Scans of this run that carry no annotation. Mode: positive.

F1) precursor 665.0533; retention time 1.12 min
343.0227	100
345.0191	97
344.0241	15
346.0219	3
608.3918	3
495.2645	3
496.2703	3
139.9486	2
393.7039	2
86.0329	2

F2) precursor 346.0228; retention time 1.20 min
346.0224	100
102.0915	10
123.1168	3
243.0739	2

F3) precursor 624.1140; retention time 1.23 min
226.0388	100
208.0283	40
341.0808	34
359.0913	15
244.0493	9
56.9651	8
252.0178	6
429.0621	6
385.0721	5
270.0287	5

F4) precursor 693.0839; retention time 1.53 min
357.0380	100
359.0352	86
358.0411	21
360.0379	6
257.0894	2

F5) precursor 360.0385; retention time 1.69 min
360.0381	100
306.0690	9
264.0587	9
257.0897	7
324.0791	3
220.0686	3
216.1234	2
263.0550	2
116.1070	2
222.0470	2

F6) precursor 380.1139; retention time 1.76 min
299.0348	100
287.0349	75
317.0454	32
335.0561	12
257.0245	12
300.0379	10
288.0381	6
190.0865	6
380.1137	5
130.0648	4

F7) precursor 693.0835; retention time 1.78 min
357.0380	100
359.0351	88
358.0410	22
360.0383	9

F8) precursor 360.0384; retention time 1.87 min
360.0382	100
116.1071	8
216.1232	8
257.0897	6
123.1170	4
163.0755	3
306.0692	3
146.0982	2
264.0580	2
176.0918	2

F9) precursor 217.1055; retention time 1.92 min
217.1046	100
176.9722	10
153.0913	9
200.1282	7
144.0810	7
181.0863	7
198.1126	7
194.9821	6
199.0961	6
121.1012	6

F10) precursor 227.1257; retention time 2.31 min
165.0885	100
167.9978	63
195.0991	29
181.0496	21
151.0728	13
200.0709	4
209.1171	4
167.1067	4
126.0551	3
167.0703	3

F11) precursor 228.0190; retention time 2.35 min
167.9978	100
165.0885	70
195.0991	18
151.0728	10
166.0930	6
186.0085	3
196.1027	2
132.0213	2
169.0016	2

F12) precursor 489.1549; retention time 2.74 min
282.0650	100
254.0701	52
300.0755	40
489.1544	35
238.0751	25
236.0593	16
264.0537	13
305.0812	10
471.1446	8
283.0677	7

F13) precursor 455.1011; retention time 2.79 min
265.0385	100
247.0278	37
283.0489	34
349.0593	11
288.0545	9
266.0419	8
220.0646	6
307.0485	6
241.0384	6
331.0476	4

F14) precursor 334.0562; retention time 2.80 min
120.0576	100
265.0385	67
215.0316	43
247.0278	24
283.0490	23
123.1169	17
142.0298	11
288.0541	7
188.0707	5
266.0423	4

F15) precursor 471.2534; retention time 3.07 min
195.0990	100
165.0884	69
235.0602	49
151.0727	49
236.0636	45
237.0656	44
153.0884	41
183.0990	39
345.1641	32
163.0727	31

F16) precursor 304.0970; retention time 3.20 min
258.0650	100
276.0755	26
240.0539	14
287.0551	10
260.0895	10
281.0809	10
165.0883	9
113.0598	9
195.0990	7
219.0653	7

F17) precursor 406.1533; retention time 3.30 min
258.0653	100
406.1527	95
276.0756	24
362.1905	16
240.0544	15
258.0912	9
281.0810	8
259.0667	7
349.0966	6
222.0424	4

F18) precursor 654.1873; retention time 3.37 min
420.0980	100
378.0509	47
421.1008	13
379.0538	5
377.0427	4
89.0597	3
345.0163	3
360.0405	2
581.3796	2
216.1235	2

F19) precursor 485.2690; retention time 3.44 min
195.0991	100
165.0885	50
227.1252	28
243.0654	9
151.0728	7
196.1027	5
207.0990	3
163.0729	3
239.1251	3
177.0887	2

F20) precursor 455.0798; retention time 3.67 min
287.0704	100
315.0652	96
316.0719	49
333.0757	17
288.0751	16
317.0769	6
455.0795	4
307.0602	4
437.0688	4
259.0755	3

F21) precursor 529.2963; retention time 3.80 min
195.0990	100
165.0883	73
207.0989	72
177.0883	60
283.1513	40
239.1250	27
223.1301	26
163.0726	22
433.2164	19
253.1407	17

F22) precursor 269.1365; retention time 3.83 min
177.0883	100
163.0726	95
207.0988	21
138.0550	5
131.0856	5
250.1305	4
178.0923	4
191.1065	4
209.1175	4
164.0773	3

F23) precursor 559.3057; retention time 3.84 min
207.0990	100
515.1339	86
177.0884	62
469.1284	53
451.1179	51
195.0990	50
541.1131	39
283.1514	38
269.1357	34
163.0727	33

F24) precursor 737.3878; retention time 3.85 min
417.2256	100
247.1670	22
418.2292	15
263.1619	10
387.2142	6
373.1624	6
343.1516	5
193.0472	3
416.2144	2
274.0535	2

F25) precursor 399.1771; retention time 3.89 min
399.1770	100
381.1673	53
241.1200	38
337.1594	12
163.0367	10
382.1709	8
265.1912	8
259.1306	6
242.1232	3
151.0367	3

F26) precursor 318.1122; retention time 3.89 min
272.0807	100
290.0912	24
254.0698	14
295.0965	13
148.0757	7
273.0840	7
236.0583	4
277.0860	3
229.0747	3
259.1307	3

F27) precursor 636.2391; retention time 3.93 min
636.2390	100
457.1448	55
439.1341	13
278.0502	11
458.1472	9
442.0848	5
456.1501	4
180.1019	4
124.0394	3
440.1372	3

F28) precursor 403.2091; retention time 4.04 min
403.2093	100
263.1619	56
358.1284	32
86.0964	12
386.1234	12
301.0341	7
264.1654	6
151.0391	5
200.0919	5
319.0445	3

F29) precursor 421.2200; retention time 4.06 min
421.2159	100
403.1680	46
403.2080	36
385.1584	10
358.1288	7
404.1718	6
404.2110	6
86.0964	5
357.1671	4
364.1156	4

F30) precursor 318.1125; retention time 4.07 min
272.0807	100
290.0913	28
295.0966	13
254.0698	13
273.0842	6
236.0582	4
179.1067	3
277.0861	2
229.0746	2

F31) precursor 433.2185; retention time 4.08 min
433.2240	100
272.0808	63
389.1935	14
290.0914	14
378.0508	9
415.1751	9
254.0699	8
295.0967	7
392.0667	7
273.0802	6

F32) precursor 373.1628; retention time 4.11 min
373.1619	100
111.0053	41
219.0993	9
177.0523	6
86.0965	5
285.1465	4
193.0474	4
157.0993	2
109.0650	2
85.0285	2

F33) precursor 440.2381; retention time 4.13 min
265.1913	100
281.1498	42
197.1287	27
309.1448	26
293.1862	22
440.2386	19
263.1393	15
266.1945	11
235.1453	8
220.1697	7

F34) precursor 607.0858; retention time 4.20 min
289.0706	100
319.0271	48
288.0628	35
287.0557	19
321.0428	18
303.0314	13
291.0323	13
275.0358	10
271.0603	10
290.0739	8

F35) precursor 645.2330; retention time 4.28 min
448.1291	100
392.0666	93
336.0042	14
449.1319	14
393.0692	10
345.0165	6
374.0556	4
350.0562	3
422.0893	2

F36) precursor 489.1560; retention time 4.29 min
392.0663	100
448.1289	80
336.0039	20
393.0692	12
449.1321	11
345.0165	9
374.0561	6
350.0555	4
391.0577	4
278.9825	3

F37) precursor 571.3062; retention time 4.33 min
207.0989	100
177.0883	84
283.1514	59
195.0990	33
165.0884	24
163.0727	20
301.1619	17
239.1251	16
225.1095	12
269.1357	10

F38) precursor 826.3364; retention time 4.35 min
448.1294	100
392.0669	97
449.1323	40
809.1400	34
393.0695	31
629.2275	27
611.2164	23
413.2122	20
391.0709	15
336.0039	12

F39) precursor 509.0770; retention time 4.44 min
509.0767	100
453.0141	67
347.9926	11
454.0170	8
396.9985	8
217.0496	7
452.0058	5
383.0092	5
233.0808	4
348.9998	4

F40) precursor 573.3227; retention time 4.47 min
207.0991	100
393.0771	94
177.0884	75
86.0965	72
392.0752	69
283.1515	69
433.1471	59
195.0992	48
376.0876	43
308.0166	39

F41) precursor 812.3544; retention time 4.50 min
556.1991	100
392.0784	83
615.2485	61
597.2384	30
391.0712	29
557.2028	24
616.2516	15
416.1518	14
393.0817	10
307.0138	10

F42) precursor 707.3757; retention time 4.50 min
387.2141	100
247.1670	36
388.2176	13
248.1703	3
343.1514	3

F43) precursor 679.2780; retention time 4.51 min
377.1272	100
679.2780	63
179.1068	50
359.1165	39
237.0799	29
319.1540	23
255.0907	14
343.0271	14
283.1330	12
378.1306	12

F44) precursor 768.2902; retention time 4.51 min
571.1860	100
391.0712	62
431.1389	33
307.0137	26
374.0811	24
356.0703	22
572.1892	21
335.0086	16
392.0737	15
363.0763	7

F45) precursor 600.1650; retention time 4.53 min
445.0701	100
427.0594	52
473.1342	18
507.1220	15
446.0731	13
479.1269	12
370.0379	9
428.0624	6
542.1840	6
582.1545	6

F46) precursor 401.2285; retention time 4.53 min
401.2276	100
247.1671	64
261.1464	28
177.0524	12
235.0603	11
246.1548	8
248.1704	6
245.1515	5
229.1566	5
151.0392	3

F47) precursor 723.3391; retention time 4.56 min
723.3411	100
377.1272	91
359.1165	41
583.2943	37
237.0800	34
402.2344	29
401.2310	22
343.1515	21
255.0905	21
445.0703	15

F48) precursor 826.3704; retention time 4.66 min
406.0947	100
570.2146	98
392.0665	77
448.1289	66
629.2637	51
449.1321	32
571.2181	25
393.0692	24
539.1973	20
407.0981	14

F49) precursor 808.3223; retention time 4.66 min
611.2171	100
391.0712	41
612.2203	26
414.1124	24
392.0728	24
121.1012	23
307.0138	18
471.1703	13
228.0597	13
335.0086	12

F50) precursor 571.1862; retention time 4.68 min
391.0714	100
571.1801	78
307.0139	57
431.1392	51
374.0810	43
356.0707	39
335.0088	33
392.0766	21
363.0763	15
86.0981	11

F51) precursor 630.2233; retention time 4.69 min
433.1182	100
391.0712	35
406.0947	25
335.0086	21
434.1187	19
392.0720	18
570.2147	16
347.0813	13
448.1289	9
571.2184	9

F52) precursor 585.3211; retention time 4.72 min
195.0990	100
165.0884	79
207.0990	60
177.0884	53
283.1514	37
448.0840	28
463.1076	21
507.0976	21
431.1388	10
451.0348	9

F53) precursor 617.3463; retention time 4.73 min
207.0990	100
177.0884	78
283.1515	61
195.0991	59
420.1792	50
165.0885	38
419.1760	28
301.1621	20
239.1251	20
163.0727	18

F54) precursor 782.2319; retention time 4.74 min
392.0665	100
585.1263	85
585.2035	82
448.1302	81
463.1076	69
448.0822	61
507.0977	50
419.1757	42
525.1088	38
431.1387	31

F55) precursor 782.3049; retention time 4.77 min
585.2023	100
388.0968	40
431.1389	35
356.0704	28
586.2054	20
392.0663	17
406.0946	17
402.2331	12
448.1300	12
401.2299	8

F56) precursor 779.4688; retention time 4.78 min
401.2297	100
247.1670	36
402.2331	15
248.1702	3
583.2058	2
177.0521	2

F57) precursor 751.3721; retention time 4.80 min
391.1428	100
751.3720	85
373.1320	53
597.3100	30
237.0799	28
414.1589	17
255.0905	15
443.2468	13
392.1459	12
313.1111	9

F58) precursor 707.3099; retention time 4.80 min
391.1426	100
707.3098	67
373.1321	49
414.1586	20
237.0798	18
392.1459	12
255.0904	10
331.1216	7
527.1952	7
313.1111	7

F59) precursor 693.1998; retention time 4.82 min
358.1705	100
357.1672	94
177.0523	26
203.1044	22
179.1067	20
359.1731	17
333.1697	14
204.1078	9
178.0556	8
161.0962	5

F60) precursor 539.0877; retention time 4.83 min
539.0878	100
483.0247	52
378.0032	9
484.0277	7
482.0167	5
427.0085	5
379.0098	4
362.0078	3
413.0200	3
465.0141	3

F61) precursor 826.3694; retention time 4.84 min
570.2144	100
406.0944	76
392.0663	66
448.1287	59
629.2637	22
571.2175	21
539.1968	12
449.1322	10
393.0690	10
407.0971	10

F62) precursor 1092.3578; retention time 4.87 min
448.1287	100
392.0662	86
336.0038	14
449.1317	13
393.0690	9
345.0163	6
374.0558	4
350.0554	2
334.9953	2

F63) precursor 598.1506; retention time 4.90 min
505.1067	100
523.1172	85
243.0653	32
271.0602	18
506.1097	17
524.1204	15
275.0552	13
293.0656	9
563.1181	8
245.0444	3

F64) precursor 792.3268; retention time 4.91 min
448.1289	100
392.0664	80
449.1320	15
336.0039	11
393.0692	9
345.0164	4
374.0560	3

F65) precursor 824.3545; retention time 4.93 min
448.1291	100
392.0665	83
449.1322	23
393.0692	18
336.0040	11
627.2463	8
406.0944	7
626.2359	7
390.0686	5
609.2379	5

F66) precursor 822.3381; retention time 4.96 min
448.1289	100
392.0664	98
625.2325	60
406.0945	14
449.1320	13
336.0039	13
626.2363	12
393.0691	11
390.0696	7
446.1336	7

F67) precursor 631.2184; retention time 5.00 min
434.1134	100
378.0508	69
392.0668	52
448.1291	46
435.1163	11
336.0045	10
571.2185	9
433.1170	8
345.0160	7
407.0979	7

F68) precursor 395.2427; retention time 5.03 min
109.1013	100
153.0547	99
377.2337	98
359.2225	78
187.1485	75
107.0856	66
95.0856	63
81.0699	62
69.0700	60
145.1013	60

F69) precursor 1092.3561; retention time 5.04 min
448.1286	100
392.0661	91
336.0037	16
449.1316	11
393.0689	9
345.0163	7
374.0558	4
350.0555	3
334.9953	2

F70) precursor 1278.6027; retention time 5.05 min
448.1294	100
392.0664	73
666.2596	55
622.2330	41
604.2228	20
469.1545	14
576.2283	12
449.1335	12
667.2627	11
623.2365	8

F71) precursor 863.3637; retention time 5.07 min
448.1293	100
392.0666	93
622.2330	20
666.2596	18
604.2232	17
469.1546	13
449.1330	13
336.0039	12
576.2282	11
393.0693	10

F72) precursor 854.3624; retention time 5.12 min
438.2250	100
391.0713	32
597.2385	29
439.2285	28
392.0684	21
448.1291	17
394.1986	13
307.0137	12
639.2484	10
657.2590	9

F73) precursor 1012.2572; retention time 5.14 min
779.1284	100
448.1292	77
392.0667	77
753.1487	63
797.1394	61
780.1318	27
815.1489	21
771.1595	21
754.1520	16
798.1423	16

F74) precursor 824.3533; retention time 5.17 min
448.1290	100
392.0664	92
406.0945	35
584.2306	27
627.2489	19
449.1320	16
336.0039	12
393.0689	12
541.2146	8
573.2015	6

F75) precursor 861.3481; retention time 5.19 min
448.1289	100
392.0664	95
574.2121	61
664.2439	39
620.2173	20
336.0039	13
449.1320	12
575.2151	12
602.2076	10
393.0690	9

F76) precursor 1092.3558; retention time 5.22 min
448.1285	100
392.0661	91
336.0036	16
449.1315	13
393.0688	10
345.0163	7
374.0557	4
350.0553	3
334.9955	2
278.9821	2

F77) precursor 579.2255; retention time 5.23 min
391.0712	100
307.0138	76
335.0086	40
579.2278	33
432.0978	20
363.0764	16
392.0759	15
109.1013	7
334.0740	6
308.0167	6

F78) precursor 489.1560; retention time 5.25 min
392.0663	100
448.1289	82
336.0039	19
449.1320	13
393.0690	13
345.0166	9
374.0558	6
350.0556	4
334.9954	3
278.9823	3

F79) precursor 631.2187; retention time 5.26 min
434.1135	100
378.0510	78
392.0668	53
448.1292	49
435.1164	11
336.0037	11
345.0169	8
449.1325	7
379.0535	7
393.0695	6

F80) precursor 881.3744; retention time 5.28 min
622.2328	100
392.0666	92
448.1291	83
684.2693	25
623.2359	23
449.1322	13
336.0039	12
578.2421	11
393.0694	11
593.1942	11

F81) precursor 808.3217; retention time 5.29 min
611.2172	100
612.2200	26
391.0713	26
396.1016	21
307.0137	14
392.0737	11
335.0087	9
593.2074	8
414.1122	8
352.1126	7

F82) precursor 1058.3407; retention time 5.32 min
392.0665	100
448.1288	75
698.1333	24
1058.3401	22
610.2087	18
526.0974	15
336.0039	13
612.2241	11
275.0729	11
666.1441	11

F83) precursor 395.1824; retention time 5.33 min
395.1827	100
241.1200	77
242.1235	8
177.0525	3
227.0914	2
227.1796	2
335.1620	2

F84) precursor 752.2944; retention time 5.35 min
555.1909	100
556.1939	22
392.0664	18
448.1292	17
554.1841	16
526.1890	3
449.1323	3
540.1688	3
336.0037	3
393.0686	2

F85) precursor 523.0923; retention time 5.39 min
523.0928	100
467.0298	57
362.0083	12
411.0143	7
468.0330	6
466.0216	5
345.0053	4
363.0153	4
397.0250	4
428.0191	4

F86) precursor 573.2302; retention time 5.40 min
165.0885	100
465.1519	76
271.0603	58
195.0991	57
163.0728	35
315.0867	20
435.1414	10
466.1545	10
541.2048	10
255.0655	9

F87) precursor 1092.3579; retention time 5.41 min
448.1286	100
392.0662	98
336.0038	18
449.1317	12
393.0689	9
345.0163	7
374.0558	5
350.0555	3
334.9955	2
278.9822	2

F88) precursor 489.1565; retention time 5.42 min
392.0663	100
448.1288	75
336.0038	20
393.0692	13
449.1320	12
345.0164	9
374.0560	6
350.0556	4
278.9825	3
334.9958	3

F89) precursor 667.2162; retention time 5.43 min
448.1291	100
392.0665	88
163.0240	16
449.1327	13
667.2143	12
336.0039	12
393.0692	10
345.0164	4
374.0559	4
469.1537	2

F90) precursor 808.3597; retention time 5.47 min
392.0667	100
448.1291	91
611.2536	68
449.1320	34
393.0693	28
406.0945	27
439.1807	22
495.1704	17
612.2573	16
336.0041	15

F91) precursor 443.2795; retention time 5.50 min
407.2581	100
443.2858	70
425.2684	56
311.2007	27
265.1588	23
289.1777	18
408.2615	18
85.0648	17
389.2476	17
113.0598	16

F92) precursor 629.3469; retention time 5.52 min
207.0990	100
177.0884	88
283.1515	63
301.1620	18
253.1409	5
269.1357	5
208.1022	5
284.1543	4
469.1386	4
273.0761	4

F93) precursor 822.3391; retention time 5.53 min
419.1758	100
625.2328	35
420.1787	25
448.1292	19
392.0665	17
134.1092	15
406.0930	11
626.2362	9
449.1326	4
397.1984	4

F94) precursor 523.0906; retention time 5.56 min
523.0928	100
467.0298	53
362.0081	11
505.1061	10
468.0323	6
411.0146	6
466.0219	5
314.0480	4
345.0053	4
363.0147	4

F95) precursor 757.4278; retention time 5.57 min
397.1984	100
383.2193	22
177.0523	17
243.1356	14
398.2017	14
229.1563	9
384.2225	3

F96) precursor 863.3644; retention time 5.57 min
448.1289	100
392.0663	83
449.1319	15
336.0039	11
393.0690	9
345.0164	5
374.0560	4
419.1756	2
462.1435	2

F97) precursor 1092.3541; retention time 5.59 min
448.1285	100
392.0660	87
336.0036	15
449.1314	13
393.0688	9
345.0163	6
374.0557	4
350.0553	2
334.9951	2

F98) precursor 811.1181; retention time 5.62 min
449.1323	100
393.0696	93
450.1343	82
392.0667	77
394.0710	60
448.1292	60
613.2597	32
811.1191	31
612.2567	16
336.0039	14

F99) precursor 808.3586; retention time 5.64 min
448.1291	100
392.0665	91
611.2532	29
449.1319	15
406.0946	12
393.0692	11
336.0039	10
612.2563	8
457.1917	6
439.1806	5

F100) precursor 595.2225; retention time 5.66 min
595.2230	100
391.0714	69
307.0139	53
335.0087	31
392.0771	15
363.0763	13
432.0979	7
398.1200	7
409.0823	6
147.1170	5

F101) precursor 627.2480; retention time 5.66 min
627.2482	100
430.1436	94
406.0945	45
398.1172	40
473.1859	30
276.0806	27
274.0650	24
294.0914	17
431.1471	14
352.1123	13

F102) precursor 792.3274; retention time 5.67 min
595.2227	100
391.0712	44
596.2253	24
307.0138	24
392.0708	20
335.0085	15
448.1290	12
433.1896	9
363.0757	7
431.1513	6

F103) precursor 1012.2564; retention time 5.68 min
509.0767	100
448.1291	57
392.0664	56
523.0920	56
481.0820	49
797.1379	47
522.0846	47
771.1592	45
453.0143	33
494.0906	33

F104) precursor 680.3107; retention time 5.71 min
465.1320	100
609.2614	93
680.3109	52
412.1569	40
637.2932	32
438.1443	25
610.2647	20
421.1423	15
466.1347	14
364.0722	14

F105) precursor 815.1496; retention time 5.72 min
509.0770	100
523.0926	67
522.0847	55
481.0819	51
453.0143	48
797.1390	45
497.0763	42
494.0905	36
467.0296	26
539.0887	26

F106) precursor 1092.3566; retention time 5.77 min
448.1284	100
392.0660	89
336.0035	16
449.1315	12
393.0688	9
345.0162	6
374.0557	4
350.0552	3
334.9951	2

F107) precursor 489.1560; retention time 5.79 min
392.0662	100
448.1287	83
336.0037	22
393.0689	12
449.1318	12
345.0163	9
374.0557	5
350.0555	4
278.9824	3
334.9955	3

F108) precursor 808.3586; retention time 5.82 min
448.1289	100
392.0664	89
611.2532	19
449.1321	17
336.0037	12
393.0690	11
374.1051	10
406.0944	8
457.1912	5
612.2565	5

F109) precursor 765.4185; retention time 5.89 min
448.1290	100
392.0665	98
568.3167	86
312.0764	77
286.0611	62
311.0687	56
230.9824	37
212.9718	28
507.2637	26
310.0604	22

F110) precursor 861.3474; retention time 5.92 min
448.1288	100
392.0663	77
449.1318	13
336.0038	11
393.0692	7
345.0163	4
446.1333	3
390.0709	3
374.0557	3

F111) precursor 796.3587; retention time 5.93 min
392.0674	100
448.1289	98
599.2541	72
391.0711	63
307.0136	30
378.1360	23
600.2574	19
335.0086	18
449.1320	16
516.1680	16

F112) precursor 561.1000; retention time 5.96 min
561.1032	100
527.0976	89
243.0651	58
543.0898	48
244.0687	46
273.0728	39
497.0862	38
481.0921	33
271.0593	30
272.0661	29

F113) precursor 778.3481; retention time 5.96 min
448.1288	100
392.0663	82
449.1319	16
336.0039	11
393.0690	10
345.0165	4
374.0562	3

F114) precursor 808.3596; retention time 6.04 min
448.1289	100
392.0664	68
449.1320	17
393.0691	10
336.0035	9
579.2268	3
391.0705	3
345.0162	3
446.1339	3
390.0715	2

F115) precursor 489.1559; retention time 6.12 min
392.0666	100
448.1291	85
336.0040	19
449.1322	12
393.0694	12
345.0166	9
374.0556	5
350.0553	4
489.1624	3
391.0584	3

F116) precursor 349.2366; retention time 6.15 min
349.2350	100
109.1012	64
313.2161	42
331.2265	42
141.0546	34
123.0441	29
95.0491	27
191.1796	26
295.2054	26
135.1169	24

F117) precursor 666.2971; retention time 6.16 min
451.1163	100
595.2466	99
666.2966	49
623.2776	29
412.1574	26
424.1290	25
596.2496	20
407.1262	15
398.1414	14
452.1189	11

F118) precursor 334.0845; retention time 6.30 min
293.0583	100
288.0530	62
270.0424	57
334.0848	42
257.0809	27
311.0690	22
205.1202	13
294.0610	10
252.0309	7
158.9740	7

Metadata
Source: Alternaria
Mass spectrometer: Q Exactive
Material: fungal culture extract
Extract: ethyl acetate
Time: 3 weeks
Method: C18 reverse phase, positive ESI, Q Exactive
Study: Chemical and Genetic Fungal Diversity
Keywords: LCMS, ALTERNARIA
Repository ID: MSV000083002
